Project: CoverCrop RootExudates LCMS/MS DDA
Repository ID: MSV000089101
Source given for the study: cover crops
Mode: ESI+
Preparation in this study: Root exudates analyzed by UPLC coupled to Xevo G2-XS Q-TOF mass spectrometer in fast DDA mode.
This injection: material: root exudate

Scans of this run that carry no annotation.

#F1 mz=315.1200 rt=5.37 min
{"peaks": [[77.039,60],[104.054,76],[107.055,101],[118.070,60],[120.060,51],[120.088,61],[123.117,58],[169.094,56],[174.131,94],[179.015,72],[187.019,51],[189.094,54],[189.133,58],[192.887,81],[209.112,168],[210.099,144],[212.058,58],[212.106,1000],[212.119,508],[213.117,213],[226.121,54],[231.062,96],[233.161,81],[234.157,69],[249.099,87],[256.173,60],[270.195,74],[270.221,51],[280.212,70],[290.343,90],[297.241,56],[300.065,76],[300.080,88],[307.129,52],[309.905,60],[315.117,113]]}

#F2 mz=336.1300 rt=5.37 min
{"peaks": [[91.054,65],[107.050,316],[119.050,1000],[120.051,42],[213.091,280]]}

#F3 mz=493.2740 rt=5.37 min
{"peaks": [[114.092,687],[149.027,969],[193.057,734],[207.067,563],[218.146,531],[223.883,516],[248.861,547],[249.092,563],[254.188,687],[255.903,547],[302.749,578],[338.226,1000],[388.722,516],[389.259,516],[414.364,625],[433.184,656],[447.330,531],[474.320,969]]}

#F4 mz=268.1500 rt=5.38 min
{"peaks": [[107.073,101],[120.082,258],[122.097,1000],[123.099,48],[130.065,995],[131.069,63],[132.071,151],[147.092,465],[251.154,91]]}

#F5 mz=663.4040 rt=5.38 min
{"peaks": [[83.089,204],[89.060,651],[89.067,152],[113.107,241],[133.058,104],[133.085,1000],[133.095,152],[134.086,207],[143.100,133],[161.084,156],[167.072,126],[195.132,107],[201.144,263],[213.163,111],[221.135,219],[221.144,152],[239.154,426],[319.216,178],[326.217,274],[327.198,219],[330.123,144],[377.083,104],[407.267,156],[437.178,163],[457.113,141],[462.688,133],[561.270,226],[578.145,104],[614.241,222],[619.327,156],[621.388,148],[641.330,152],[647.367,107],[661.159,163]]}

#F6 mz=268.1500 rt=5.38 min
{"peaks": [[107.073,88],[120.081,175],[122.097,709],[130.066,1000],[131.067,62],[132.068,107],[147.092,324],[251.157,80]]}

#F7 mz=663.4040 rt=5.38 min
{"peaks": [[89.060,599],[99.089,210],[131.064,174],[133.082,967],[133.090,1000],[134.087,174],[140.073,184],[143.111,169],[177.116,788],[187.131,225],[201.138,210],[213.094,143],[216.133,205],[231.155,230],[265.161,189],[272.095,194],[332.099,143],[416.148,240],[473.129,220],[497.519,153],[514.856,169],[517.301,205],[549.410,143],[550.621,164],[557.309,486],[591.441,199],[614.783,143],[633.248,179],[634.425,159],[645.190,471],[648.958,291],[653.749,169],[654.733,174],[663.403,589]]}

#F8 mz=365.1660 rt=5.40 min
{"peaks": [[78.044,235],[92.058,387],[97.067,364],[107.046,887],[108.053,391],[108.059,586],[112.113,296],[116.059,220],[153.138,887],[169.093,326],[177.087,243],[193.001,212],[195.062,515],[208.145,265],[221.108,227],[228.112,243],[241.103,243],[242.090,1000],[242.098,303],[245.135,220],[249.115,243],[254.197,258],[254.234,212],[255.208,288],[260.168,333],[278.165,265],[301.145,250],[307.132,250],[307.151,485],[325.111,350],[325.125,212],[325.149,318],[329.243,303],[348.254,364],[361.126,280],[365.163,634]]}

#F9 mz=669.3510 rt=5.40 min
{"peaks": [[218.096,510],[236.214,346],[268.183,250],[295.106,250],[324.129,308],[343.117,260],[365.260,519],[385.162,336],[413.160,269],[416.109,375],[419.238,336],[443.163,510],[452.689,288],[475.148,1000],[477.183,279],[493.753,923],[532.245,240],[556.429,269],[562.653,231],[577.081,260],[614.320,240],[627.204,279],[627.334,231],[629.941,615],[633.453,548],[640.320,298],[657.920,625],[659.461,615]]}

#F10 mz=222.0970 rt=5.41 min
{"peaks": [[154.085,56],[191.076,44],[192.083,44],[193.092,46],[206.091,57],[206.101,225],[207.106,1000],[208.111,103],[220.117,60],[220.127,46]]}

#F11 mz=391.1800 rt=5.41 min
{"peaks": [[107.051,197],[107.057,188],[112.115,696],[114.094,233],[149.016,247],[149.031,1000],[151.036,239],[166.107,149],[179.100,158],[196.097,171],[201.161,132],[207.066,389],[208.096,137],[212.087,205],[213.091,128],[227.135,214],[229.048,884],[234.129,132],[243.196,167],[244.140,128],[251.101,380],[256.110,256],[259.138,128],[264.099,128],[271.137,128],[277.089,303],[280.087,167],[294.134,137],[299.147,218],[309.132,149],[332.227,128],[336.128,145],[361.025,201],[373.174,329],[374.272,222],[391.185,405]]}

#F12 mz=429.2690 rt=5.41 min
{"peaks": [[114.091,1000],[115.097,89],[132.107,117],[136.081,41],[178.104,59],[227.174,86],[228.162,500],[279.205,111],[388.141,47]]}

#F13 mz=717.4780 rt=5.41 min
{"peaks": [[83.084,15],[181.105,19],[211.095,12],[214.126,14],[235.096,14],[271.064,14],[296.127,14],[378.178,13],[415.119,12],[435.113,12],[457.189,13],[494.266,13],[502.757,22],[535.258,13],[558.585,16],[568.266,16],[569.556,15],[603.921,16],[611.858,13],[617.785,19],[631.322,18],[632.469,33],[653.443,15],[657.675,49],[659.766,12],[665.416,22],[686.288,12],[705.323,15],[710.477,11],[717.487,1000]]}

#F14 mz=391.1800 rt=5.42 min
{"peaks": [[112.106,386],[112.115,646],[113.120,234],[114.093,165],[125.103,228],[132.103,171],[140.115,177],[146.081,177],[147.112,171],[149.022,1000],[162.064,335],[166.133,184],[168.086,222],[171.007,272],[173.056,291],[179.116,165],[182.155,190],[183.075,177],[207.067,988],[208.109,196],[209.124,399],[229.055,741],[230.163,209],[234.056,228],[239.073,272],[241.047,215],[258.225,203],[293.252,190],[309.137,266],[309.985,184],[350.129,165],[351.165,240],[355.186,234],[373.214,392],[374.225,177],[391.184,772]]}

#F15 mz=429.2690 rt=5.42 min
{"peaks": [[114.092,1000],[227.071,49],[227.171,44],[228.159,422],[229.169,45],[235.124,41],[245.192,67],[246.136,46],[270.069,64],[279.209,110],[291.213,50],[307.210,45],[314.195,54],[331.202,78],[332.731,76],[344.122,45],[389.200,53],[413.253,57],[429.268,91]]}

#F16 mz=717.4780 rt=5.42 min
{"peaks": [[70.069,14],[115.040,14],[126.098,12],[137.125,13],[390.176,17],[403.677,12],[427.163,12],[474.084,20],[510.246,13],[538.231,15],[554.140,27],[572.048,12],[573.147,14],[582.334,18],[587.947,21],[599.461,12],[612.106,14],[613.221,15],[616.940,13],[618.372,11],[620.580,12],[644.273,12],[651.911,16],[664.381,15],[674.336,24],[686.982,12],[689.888,25],[699.485,17],[712.612,16],[717.487,1000]]}

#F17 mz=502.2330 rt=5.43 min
{"peaks": [[87.048,1000],[96.061,277],[112.117,541],[115.084,521],[117.062,445],[121.949,260],[133.085,840],[144.100,336],[173.117,244],[189.049,260],[213.088,311],[213.099,286],[223.181,403],[229.093,286],[232.170,353],[239.020,487],[245.066,294],[247.095,420],[257.120,437],[277.125,302],[309.125,277],[316.707,437],[344.112,302],[347.210,269],[351.167,252],[355.171,328],[357.165,319],[403.101,571],[403.208,370],[423.229,756],[432.222,412],[445.205,277],[485.354,487]]}

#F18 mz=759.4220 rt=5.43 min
{"peaks": [[456.292,226],[488.256,213],[491.254,238],[491.587,207],[523.265,1000],[533.157,329],[548.151,287],[551.781,372],[576.211,317],[668.105,311],[713.263,201],[717.061,226],[750.403,238]]}

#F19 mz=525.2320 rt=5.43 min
{"peaks": [[92.049,44],[189.049,122],[233.078,84],[277.095,152],[370.176,114],[390.029,92],[392.196,108],[414.213,68],[436.213,137],[442.786,92],[449.224,56],[458.228,139],[458.722,57],[458.744,91],[472.666,78],[480.171,44],[480.237,428],[480.741,164],[481.103,68],[491.072,41],[495.766,51],[502.248,1000],[502.273,218],[502.754,657],[503.257,123],[525.239,208]]}

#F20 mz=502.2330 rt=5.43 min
{"peaks": [[110.059,1000],[118.092,337],[126.133,359],[131.121,550],[149.031,674],[173.109,315],[233.082,966],[249.148,438],[258.097,371],[316.742,494],[358.215,315],[378.165,337],[378.180,449],[384.161,573],[387.252,382],[389.322,371],[393.212,315],[403.782,382],[408.121,865],[410.286,449],[418.190,371],[441.927,674],[442.233,652],[442.284,326],[452.319,517],[462.139,404],[463.569,315],[472.758,539],[472.776,505],[480.240,483]]}

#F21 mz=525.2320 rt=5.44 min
{"peaks": [[69.074,59],[173.083,72],[189.047,136],[196.171,44],[199.190,42],[220.177,40],[233.071,56],[277.097,61],[277.107,56],[303.112,44],[337.226,42],[390.300,43],[392.190,102],[435.194,40],[449.218,54],[458.225,85],[480.239,200],[480.743,181],[494.773,58],[502.250,1000],[502.756,617],[503.239,95],[503.265,104],[508.259,42]]}

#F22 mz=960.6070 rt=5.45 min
{"peaks": [[87.044,35],[90.067,28],[133.087,104],[133.094,40],[177.116,76],[208.175,29],[221.145,27],[249.124,27],[263.140,30],[265.164,41],[309.197,52],[353.217,40],[399.273,40],[440.369,32],[486.294,28],[529.344,42],[636.336,56],[664.445,57],[723.365,32],[735.404,91],[780.932,27],[781.365,31],[812.735,27],[814.693,30],[815.374,45],[817.888,31],[850.922,50],[877.121,29],[924.632,47],[939.941,59],[943.504,27],[943.576,277],[944.571,126],[945.770,50],[948.556,37],[960.601,1000]]}

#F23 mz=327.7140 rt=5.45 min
{"peaks": [[83.086,264],[93.094,300],[100.110,573],[100.115,567],[114.090,580],[114.096,196],[115.089,278],[117.151,514],[131.081,264],[147.066,378],[148.126,314],[154.971,200],[155.131,291],[162.092,207],[165.092,221],[176.074,229],[182.157,1000],[191.042,278],[195.069,193],[195.087,200],[204.917,243],[204.979,871],[205.992,271],[214.218,257],[226.124,514],[245.023,214],[247.139,307],[253.192,257],[257.173,236],[265.227,615],[266.208,443],[267.197,236],[273.189,200],[286.053,293],[287.164,400],[310.245,278]]}

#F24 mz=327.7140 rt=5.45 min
{"peaks": [[71.094,235],[100.076,235],[100.115,782],[101.117,212],[111.045,254],[114.092,270],[114.097,177],[126.093,165],[127.088,160],[134.103,169],[135.120,174],[136.000,212],[137.059,155],[148.126,159],[155.073,216],[157.060,320],[163.086,174],[167.129,212],[169.146,292],[182.153,202],[196.171,216],[201.076,193],[204.975,209],[204.987,1000],[204.994,294],[209.170,221],[211.153,254],[217.157,160],[225.088,207],[226.120,179],[229.138,198],[245.034,165],[266.219,484],[267.070,348],[283.089,160],[283.145,202]]}

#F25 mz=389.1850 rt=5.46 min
{"peaks": [[100.114,201],[112.113,191],[114.092,805],[114.105,106],[131.044,106],[131.127,110],[155.109,142],[157.123,126],[165.063,134],[177.104,431],[182.165,199],[195.147,106],[196.176,134],[197.161,122],[213.103,232],[213.196,179],[225.052,114],[231.118,244],[234.185,118],[241.031,130],[245.140,114],[251.162,118],[283.149,772],[291.144,106],[292.125,122],[303.138,118],[308.025,106],[309.232,228],[317.191,1000],[329.194,256],[330.213,126],[331.197,110],[333.173,114],[341.252,118],[345.171,168],[348.148,110]]}

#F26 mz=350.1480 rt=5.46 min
{"peaks": [[107.052,138],[119.051,1000],[120.053,80],[138.089,82],[149.027,49],[197.046,76],[213.088,294],[213.098,158],[214.092,118]]}

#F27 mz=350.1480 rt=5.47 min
{"peaks": [[91.055,91],[92.066,66],[107.048,147],[107.053,182],[119.049,1000],[138.088,46],[138.097,119],[213.087,196],[213.097,321],[213.108,56],[251.036,47],[268.129,89],[269.224,89],[333.174,46]]}

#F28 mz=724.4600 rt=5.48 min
{"peaks": [[89.057,65],[89.062,196],[99.085,89],[113.097,58],[133.086,695],[137.066,83],[143.110,70],[177.109,158],[177.117,169],[187.149,55],[191.139,42],[208.066,62],[220.138,45],[221.136,75],[231.157,165],[265.168,59],[283.173,123],[381.265,52],[407.273,62],[431.141,45],[442.157,73],[532.254,59],[538.886,75],[561.241,46],[603.423,50],[670.295,109],[689.407,62],[697.173,42],[701.413,62],[707.446,1000],[708.449,528],[716.293,41],[724.460,223]]}

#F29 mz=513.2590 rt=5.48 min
{"peaks": [[88.042,16],[89.063,18],[114.056,16],[133.085,63],[133.095,61],[144.076,27],[166.085,23],[171.104,20],[171.113,50],[173.134,25],[177.109,54],[192.098,20],[227.120,17],[228.048,16],[245.165,16],[247.176,16],[283.243,16],[293.145,19],[301.122,16],[305.158,16],[307.096,20],[335.753,21],[366.110,16],[366.137,22],[367.136,63],[384.120,18],[410.203,19],[415.230,24],[415.250,42],[420.749,16],[427.089,16],[465.340,62],[482.165,20],[483.280,22],[503.673,16],[513.265,1000]]}

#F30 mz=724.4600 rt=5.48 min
{"peaks": [[87.053,71],[89.058,73],[89.066,101],[113.096,71],[133.083,136],[133.093,221],[143.108,43],[175.097,90],[177.114,186],[186.031,46],[221.138,64],[239.146,45],[283.175,51],[309.192,104],[312.270,50],[319.213,51],[327.189,51],[328.212,63],[371.229,122],[381.253,53],[397.252,46],[582.910,45],[605.468,47],[615.894,66],[622.960,63],[689.420,46],[707.441,1000],[708.407,59],[708.444,382],[724.463,81]]}

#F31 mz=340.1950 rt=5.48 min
{"peaks": [[83.089,57],[100.110,55],[100.114,79],[119.052,40],[147.043,67],[147.077,144],[147.087,277],[172.087,60],[223.114,108],[227.180,57],[241.123,1000],[242.124,135],[291.101,62],[291.251,41]]}

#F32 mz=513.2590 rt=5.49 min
{"peaks": [[88.039,201],[89.060,416],[131.079,167],[133.082,333],[133.093,225],[144.077,1000],[166.098,154],[171.106,283],[177.111,696],[177.129,167],[227.132,414],[228.173,160],[240.116,188],[240.210,133],[273.142,143],[284.065,259],[285.114,143],[327.123,167],[351.197,160],[353.121,157],[367.142,485],[396.312,314],[397.225,154],[413.813,232],[415.229,130],[437.160,195],[496.207,314],[497.105,225]]}

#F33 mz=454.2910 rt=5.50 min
{"peaks": [[89.059,433],[114.092,932],[114.099,544],[119.095,378],[128.075,622],[133.085,746],[133.092,365],[135.126,589],[177.118,422],[182.169,800],[189.137,633],[196.167,1000],[197.036,411],[198.143,433],[209.173,367],[210.147,866],[213.092,546],[214.097,367],[221.145,611],[229.054,500],[241.194,444],[242.179,478],[245.192,466],[268.218,411],[277.108,389],[296.064,500],[296.292,411],[299.037,378],[337.213,667],[354.241,655],[358.944,533],[359.118,400],[359.150,433],[372.148,389],[436.102,422],[437.309,944]]}

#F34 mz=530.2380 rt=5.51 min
{"peaks": [[114.093,684],[133.085,384],[133.093,374],[145.068,434],[175.097,579],[213.097,605],[224.146,671],[249.147,368],[282.127,553],[305.185,368],[311.746,368],[334.212,421],[365.126,382],[369.104,974],[373.146,487],[379.279,421],[400.170,539],[424.175,355],[433.125,776],[439.299,382],[441.260,395],[445.269,368],[463.473,355],[468.098,487],[470.332,487],[479.238,566],[479.257,539],[479.768,592],[491.160,421],[502.257,697],[509.404,539],[513.310,1000],[522.717,645]]}

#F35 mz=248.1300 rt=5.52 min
{"peaks": [[67.055,280],[77.041,347],[79.052,320],[83.062,1000],[91.059,267],[106.062,307],[107.087,320],[119.048,280],[130.009,280],[133.105,467],[135.095,333],[138.058,347],[143.074,640],[150.057,267],[150.101,933],[154.050,280],[165.143,267],[166.143,400],[166.964,267],[167.031,267],[169.031,587],[177.020,520],[178.090,547],[182.064,453],[185.095,614],[189.127,413],[189.171,533],[190.063,253],[194.053,627],[202.129,253],[206.154,307],[213.143,280],[218.099,961],[219.009,280],[231.154,267],[233.121,720]]}

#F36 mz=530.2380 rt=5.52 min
{"peaks": [[83.090,199],[96.048,174],[133.086,337],[136.075,214],[143.113,664],[177.062,163],[180.071,209],[191.063,306],[205.026,245],[211.071,169],[227.189,153],[265.195,179],[305.126,266],[310.664,169],[333.132,403],[343.742,179],[374.158,317],[383.195,250],[387.210,291],[390.000,214],[401.796,179],[403.169,169],[404.050,235],[419.868,153],[424.847,266],[426.156,163],[445.715,179],[453.299,291],[479.247,1000],[483.138,184],[488.228,286],[500.348,327],[510.247,209],[525.032,194]]}

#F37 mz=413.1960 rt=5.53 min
{"peaks": [[114.089,971],[114.097,399],[119.051,388],[137.099,478],[140.073,791],[155.076,448],[156.090,463],[168.090,597],[171.045,418],[171.082,403],[178.059,493],[184.102,493],[189.147,676],[213.097,746],[225.063,448],[238.097,388],[239.139,373],[244.243,508],[249.089,782],[271.044,508],[277.064,373],[278.112,1000],[278.278,463],[283.242,657],[288.126,388],[296.138,433],[298.078,403],[300.220,731],[305.158,373],[313.099,373],[331.084,418],[340.215,702],[351.090,418],[372.146,597],[373.202,493]]}

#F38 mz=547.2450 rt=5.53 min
{"peaks": [[100.112,70],[166.066,56],[209.106,59],[211.943,77],[233.070,165],[268.188,67],[277.099,108],[380.109,59],[392.176,67],[414.204,192],[424.673,83],[449.208,70],[477.854,54],[480.235,67],[480.249,269],[481.092,61],[502.255,180],[502.750,115],[503.192,68],[516.289,72],[524.268,1000],[524.758,241],[524.779,714],[525.264,124],[525.283,202],[529.139,77],[529.263,74],[547.239,356]]}

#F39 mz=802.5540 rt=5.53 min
{"peaks": [[154.924,455],[177.113,576],[207.124,364],[343.079,379],[360.176,409],[371.232,424],[373.245,682],[387.159,364],[507.272,803],[536.061,848],[552.439,439],[555.822,364],[560.232,379],[569.288,424],[579.777,424],[602.868,379],[631.835,424],[643.297,424],[647.468,606],[666.209,424],[677.792,697],[689.352,379],[719.589,424],[772.781,1000],[785.187,424],[785.435,545],[786.377,364],[800.220,879]]}

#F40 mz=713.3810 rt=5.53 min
{"peaks": [[178.122,849],[197.125,342],[208.137,356],[215.106,329],[259.077,425],[269.220,342],[291.197,438],[294.208,370],[309.133,342],[359.282,329],[377.033,329],[415.146,315],[482.168,342],[496.897,356],[513.070,342],[522.288,342],[526.166,384],[531.253,370],[536.663,575],[537.653,452],[539.578,329],[582.338,1000],[588.852,356],[590.213,520],[594.069,342],[609.711,329],[615.365,657],[627.434,520],[650.288,329],[650.485,342],[659.711,384],[667.173,397],[667.324,342],[669.506,356],[682.399,329],[696.530,507]]}
